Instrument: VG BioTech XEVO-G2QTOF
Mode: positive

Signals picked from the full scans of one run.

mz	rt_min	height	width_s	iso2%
238.567	0.88	6.2e2	1	-
214.559	0.88	3.8e2	1	-
481.069	0.88	3.6e2	1	-
148.534	0.88	7.5e2	2	-
269.097	0.88	7.3e2	1	-
161.059	0.88	4.8e2	1	-
189.161	0.88	3.6e2	2	-
140.544	0.88	7.4e2	2	-
277.589	0.88	4.2e2	1	-
121.070	0.88	6.4e2	1	-
443.111	0.89	4.8e2	2	-
169.048	0.89	7.8e2	2	-
260.113	0.89	6.4e2	3	-
186.017	0.89	3.7e2	1	-
336.080	0.90	3.9e2	1	-
118.087	0.90	3.7e2	1	-
617.171	0.91	5.0e2	1	-
322.969	0.91	7.1e2	1	-
543.131	0.91	3.5e2	1	-
171.150	0.92	3.9e2	1	-
98.985	0.93	3.8e2	1	-
143.083	0.93	4.3e2	1	-
163.064	0.94	5.6e2	1	-
203.152	0.94	5.6e2	2	-
205.083	0.94	3.8e2	2	-
127.039	0.95	3.6e2	1	-
255.108	0.95	4.7e2	1	-
620.244	0.95	4.0e2	1	-
456.120	0.95	8.1e2	2	-
191.104	0.95	4.9e2	1	-
439.141	0.95	5.0e2	1	-
154.028	0.95	6.8e2	1	-
514.172	0.96	5.5e2	1	-
384.152	0.96	5.1e2	1	-
138.053	0.96	4.6e2	1	-
457.115	0.96	7.1e2	1	-
346.198	0.96	3.8e2	1	-
285.054	0.96	3.5e2	1	-
384.140	0.96	5.9e2	1	-
368.167	0.96	5.6e2	1	-
430.194	0.96	4.5e2	1	-
332.078	0.96	4.2e2	1	-
362.121	0.96	4.3e2	2	-
533.233	0.97	5.2e2	1	-
366.110	0.97	3.6e2	1	-
621.239	0.97	4.8e2	1	-
723.199	0.97	7.1e2	2	33
161.093	0.97	4.0e2	2	-
244.097	0.98	3.7e2	1	-
533.154	0.98	7.4e2	1	-
120.067	0.98	4.9e2	1	-
120.063	0.98	4.1e2	1	-
504.190	0.98	4.2e2	2	-
1142.434	0.98	3.9e2	1	-
473.161	0.99	4.7e2	1	-
539.105	0.99	4.1e2	2	-
490.181	0.99	3.6e2	1	-
505.177	0.99	6.7e2	2	-
146.052	0.99	5.5e2	1	-
91.040	0.99	4.1e2	1	-
124.040	0.99	5.4e2	2	-
397.042	0.99	3.6e2	1	-
712.200	0.99	7.1e2	2	-
204.088	0.99	5.4e2	3	-
685.242	0.99	4.7e2	2	-
361.134	0.99	4.4e2	2	-
525.171	0.99	4.3e2	2	-
523.184	0.99	4.0e2	1	-
875.275	0.99	3.9e2	2	-
541.144	0.99	6.2e2	2	-
197.050	0.99	5.9e2	1	-
533.655	0.99	4.9e2	1	-
558.087	0.99	4.0e2	1	-
704.214	1.00	7.8e2	2	-
118.033	1.00	6.3e2	1	-
245.117	1.00	5.0e2	1	-
1142.416	1.00	4.1e2	1	-
81.034	1.00	3.8e2	1	-
241.072	1.00	3.6e2	1	-
705.197	1.00	3.4e2	2	-
115.040	1.00	7.3e2	1	-
344.082	1.00	8.2e2	2	-
253.073	1.00	5.8e2	2	-
146.057	1.00	5.7e2	1	-
487.160	1.00	4.9e2	1	-
705.185	1.00	3.9e2	2	-
198.041	1.00	6.4e2	1	-
541.152	1.00	3.8e2	1	-
713.196	1.00	3.5e2	2	-
307.105	1.00	5.9e2	1	-
883.252	1.00	4.1e2	2	-
462.187	1.00	3.8e2	4	-
241.068	1.01	4.7e2	1	-
245.113	1.01	4.1e2	1	-
294.003	1.01	3.9e2	2	-
173.022	1.01	3.6e2	3	-
223.062	1.01	3.4e2	2	-
541.139	1.01	6.6e2	3	-
576.099	1.01	6.1e2	3	-
396.051	1.01	5.3e2	0	-
558.092	1.01	5.0e2	1	-
397.043	1.01	4.4e2	1	-
244.095	1.01	4.6e2	2	-
525.164	1.01	4.4e2	1	-
130.050	1.01	4.6e2	2	-
414.040	1.01	3.5e2	1	-
723.186	1.02	3.9e2	1	-
696.225	1.02	3.8e2	1	-
542.146	1.02	3.8e2	1	-
577.105	1.02	3.5e2	2	-
281.069	1.02	4.3e2	1	-
354.109	1.02	3.9e2	2	-
275.997	1.02	7.3e2	0	-
883.272	1.02	3.6e2	1	-
397.048	1.03	4.9e2	1	-
69.035	1.03	4.7e2	1	-
553.126	1.03	3.8e2	0	-
370.086	1.03	4.7e2	1	-
444.063	1.03	4.2e2	1	-
414.052	1.03	3.3e2	1	-
362.600	1.03	4.9e2	2	-
360.154	1.03	4.5e2	1	-
247.057	1.03	3.7e2	2	-
280.140	1.03	4.2e2	3	-
414.045	1.04	3.5e2	3	-
723.185	1.04	4.0e2	1	-
786.190	1.04	3.7e2	2	-
739.158	1.04	6.7e2	6	-
119.090	1.05	7.0e2	4	-
462.211	1.05	4.1e2	1	-
622.255	1.05	3.5e2	2	-
786.177	1.05	3.8e2	3	-
306.001	1.05	3.6e2	2	-
444.068	1.05	4.0e2	2	-
298.152	1.05	4.0e2	2	-
148.063	1.05	4.4e2	2	-
397.042	1.08	7.5e2	3	-
130.050	1.08	4.1e2	2	-
370.085	1.08	5.6e2	1	-
324.014	1.08	3.5e2	2	-
276.999	1.08	4.8e2	2	-
738.161	1.08	3.4e2	2	-
258.111	1.08	7.1e2	4	-
281.072	1.08	6.1e2	2	-
306.005	1.09	4.4e2	1	-
458.193	1.10	5.6e2	1	-
533.157	1.10	3.7e2	1	-
397.047	1.10	6.2e2	1	-
175.027	1.10	4.4e2	2	-
531.069	1.10	4.0e2	1	-
458.186	1.10	5.1e2	2	-
172.978	1.10	5.1e2	4	-
118.075	1.10	3.5e2	1	-
306.011	1.12	3.4e2	1	-
531.060	1.12	4.1e2	1	-
258.107	1.12	5.6e2	1	-
175.023	1.13	5.8e2	3	-
531.069	1.13	4.0e2	1	-
397.047	1.13	5.2e2	1	-
322.970	1.13	3.8e2	1	-
157.013	1.13	4.9e2	1	-
287.050	1.13	3.6e2	3	-
396.033	1.14	8.1e2	1	-
189.959	1.14	3.9e2	1	-
461.209	1.14	3.4e2	2	-
383.083	1.15	3.8e2	1	-
396.036	1.15	6.4e2	1	-
70.066	1.15	5.4e2	3	-
543.133	1.15	3.6e2	2	-
157.013	1.15	3.8e2	3	-
322.976	1.16	5.0e2	1	-
322.970	1.16	6.7e2	1	-
189.955	1.16	4.6e2	1	-
187.939	1.16	3.4e2	2	-
187.943	1.16	4.2e2	3	-
229.975	1.17	5.7e2	3	-
365.103	1.17	5.0e2	1	-
382.085	1.17	3.8e2	1	-
233.946	1.17	3.6e2	2	-
113.964	1.18	6.2e2	3	-
258.110	1.19	3.6e2	2	-
365.105	1.19	5.4e2	1	-
396.035	1.19	4.2e2	3	-
182.030	1.20	4.6e2	1	-
143.960	1.20	3.6e2	1	-
145.052	1.20	3.3e2	2	-
70.068	1.21	4.6e2	2	-
186.958	1.22	3.5e2	1	-
172.977	1.22	4.4e2	2	-
143.959	1.23	4.3e2	1	-
344.085	1.25	5.2e2	2	-
131.035	1.25	3.8e2	1	-
172.977	1.25	3.6e2	1	-
460.209	1.25	4.3e2	1	-
113.963	1.25	6.1e2	1	-
460.199	1.26	4.1e2	1	-
186.955	1.28	4.5e2	1	-
127.040	1.28	3.7e2	2	-
186.958	1.28	5.6e2	0	-
142.959	1.29	3.7e2	1	-
